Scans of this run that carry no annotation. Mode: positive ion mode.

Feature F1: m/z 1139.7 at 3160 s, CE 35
mz        Rel. Int.
===================
1081.5    100
1121.5    39
1082.6    9
1053.5    5
1010.4    4
1122.6    4
879.5     2
1111.5    2

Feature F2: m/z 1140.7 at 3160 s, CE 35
mz        Rel. Int.
===================
1082.5    100
1081.5    69
1122.5    42
1121.5    26
1083.4    5
1054.5    5
1011.5    4
1010.5    3
1053.5    3
1111.6    2
1112.5    2

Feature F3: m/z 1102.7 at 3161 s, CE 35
mz        Rel. Int.
===================
666.3     100
665.2     73
1084.6    38
647.3     29
485.3     28
648.4     26
486.2     21
1044.3    21
892.5     12
607.2     8
893.4     8
1084.0    8
860.2     7
608.2     7

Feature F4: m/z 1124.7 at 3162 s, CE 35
mz        Rel. Int.
===================
1066.5    100
1065.5    93
1106.6    28
1105.6    23
995.5     8
994.5     8
1038.6    7
1067.6    7
1037.6    6
863.5     4
1096.6    3
864.5     3
1095.6    3
948.6     3

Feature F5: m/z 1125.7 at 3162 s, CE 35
mz        Rel. Int.
===================
1067.6    100
1107.6    22
1066.8    22
996.5     8
1107.0    8
1068.7    6
1039.5    5
1066.0    4
1097.6    3
865.5     3
1063.7    2
950.6     2

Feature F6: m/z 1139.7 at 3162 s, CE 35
mz        Rel. Int.
===================
1081.5    100
1121.5    37
1082.5    11
1010.5    5
1053.4    5
1122.6    4
1111.5    4
914.5     3

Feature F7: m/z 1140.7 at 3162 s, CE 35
mz        Rel. Int.
===================
1082.5    100
1081.5    88
1122.5    42
1121.6    29
1010.5    5
1083.5    5
1011.6    5
1054.5    4
1053.6    4
1112.6    3

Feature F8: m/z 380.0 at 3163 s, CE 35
mz        Rel. Int.
===================
312.0     100
311.2     41
310.2     13

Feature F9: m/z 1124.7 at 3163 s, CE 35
mz        Rel. Int.
===================
1066.5    100
1065.5    34
1106.6    24
1105.8    9
995.5     9
1067.5    8
1038.6    5
864.5     3
994.5     3
1096.6    3
949.6     2
1062.7    2
1037.7    2

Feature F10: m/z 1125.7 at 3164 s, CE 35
mz        Rel. Int.
===================
1066.8    100
1067.6    77
1107.6    27
1066.1    20
1106.5    20
995.6     9
996.5     7
1039.5    6
1068.6    5
1038.4    5
864.5     4
1096.7    3
1097.6    3
1063.8    3

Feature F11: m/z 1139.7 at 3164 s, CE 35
mz        Rel. Int.
===================
1081.5    100
1121.5    39
1082.6    9
1122.5    5
1053.5    4
1010.4    4
1111.5    3

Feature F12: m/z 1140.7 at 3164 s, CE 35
mz        Rel. Int.
===================
1082.5    100
1081.5    43
1122.5    42
1121.5    16
1083.6    5
1011.5    5
1054.6    4
1112.5    3
1053.8    2

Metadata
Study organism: Spinacia oleracea
MS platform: LTQ-FT (Thermo Fisher Scientific)
This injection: treatment: UV cut film; cultivar: Kurohaminstarland; tissue: leaf
